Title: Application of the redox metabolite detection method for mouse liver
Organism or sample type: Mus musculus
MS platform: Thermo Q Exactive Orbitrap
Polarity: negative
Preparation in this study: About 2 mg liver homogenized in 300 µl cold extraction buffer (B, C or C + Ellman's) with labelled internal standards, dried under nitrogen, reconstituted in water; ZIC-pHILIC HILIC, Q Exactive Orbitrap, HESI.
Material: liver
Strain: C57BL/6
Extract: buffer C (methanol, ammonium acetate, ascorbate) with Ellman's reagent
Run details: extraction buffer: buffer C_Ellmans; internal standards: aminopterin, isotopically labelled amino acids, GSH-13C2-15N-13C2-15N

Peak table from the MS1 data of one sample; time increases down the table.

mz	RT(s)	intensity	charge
396.970	422	2.4e5	-
307.989	422	1.5e5	-
394.992	422	1.1e5	-
394.938	422	1.1e5	-
308.981	422	1.0e5	-
812.922	422	1.0e5	-
122.968	422	1.0e5	-
276.987	422	8.5e4	-
362.993	422	8.1e4	-
394.987	422	7.3e4	-
427.940	422	6.5e4	-
222.982	422	5.9e4	-
275.013	422	5.7e4	-
428.932	422	5.3e4	-
366.080	422	5.0e4	-
343.967	422	4.5e4	-
321.985	422	4.4e4	-
159.066	422	3.9e4	-
294.180	422	3.5e4	-
277.944	422	3.2e4	-
117.075	422	3.1e4	-
187.061	422	2.8e4	-
372.957	422	2.8e4	-
531.943	422	2.6e4	-
398.967	422	2.5e4	-
265.163	422	2.4e4	-
238.128	422	2.4e4	-
415.009	423	5.2e4	1
317.975	423	3.1e4	-
185.118	424	4.2e4	-
400.868	424	2.5e4	-
254.015	425	3.0e5	1
206.950	425	8.1e4	-
122.086	425	6.1e4	-
204.913	425	5.7e4	-
294.904	425	4.9e4	-
298.914	425	4.4e4	-
241.145	425	3.3e4	-
86.000	425	2.6e4	-
140.035	425	2.6e4	-
165.997	425	2.5e4	-
222.915	427	5.6e4	-
244.906	427	4.1e4	-
220.936	427	3.4e4	-
177.041	427	3.2e4	-
140.978	428	9.5e4	-
121.041	428	3.7e4	-
169.098	428	3.2e4	-
123.056	428	2.7e4	-
187.061	428	2.4e4	-
99.045	430	3.6e4	-
169.123	430	3.4e4	-
282.084	431	5.5e4	-
228.932	431	1.6e5	-
188.939	431	1.3e5	-
159.030	431	3.8e4	-
184.968	431	3.8e4	-
262.907	431	3.3e4	-
173.082	431	2.9e4	-
157.051	431	2.8e4	-
144.976	431	2.6e4	-
784.155	433	1.8e5	-
162.961	433	5.7e4	-
136.040	433	4.6e4	-
806.137	433	3.6e4	-
320.896	433	3.4e4	-
100.040	433	3.0e4	-
163.113	433	2.9e4	-
459.906	433	2.9e4	-
74.994	433	2.5e4	-
391.572	434	1.9e5	2
172.958	434	1.8e5	-
112.040	434	3.9e4	-
334.896	434	3.5e4	-
151.994	434	2.6e4	-
107.934	434	2.6e4	-
151.051	434	2.4e4	-
312.914	434	2.4e4	-
297.047	436	1.4e5	-
785.158	436	6.2e4	-
228.013	436	3.8e4	-
254.698	436	3.8e4	-
410.564	436	3.1e4	2
143.035	436	2.4e4	-
341.560	437	8.4e4	-
196.011	437	2.6e4	-
198.986	437	2.5e4	-
197.977	437	2.4e4	-
260.993	438	4.4e4	-
394.992	438	3.8e4	-
422.997	438	3.5e4	-
379.007	438	3.0e4	-
276.987	438	2.4e4	-
426.937	439	1.4e5	-
441.057	439	7.3e4	2
219.032	439	6.1e4	-
108.004	439	3.2e4	-
221.118	439	2.7e4	-
201.113	439	2.5e4	-
365.993	440	1.5e5	-
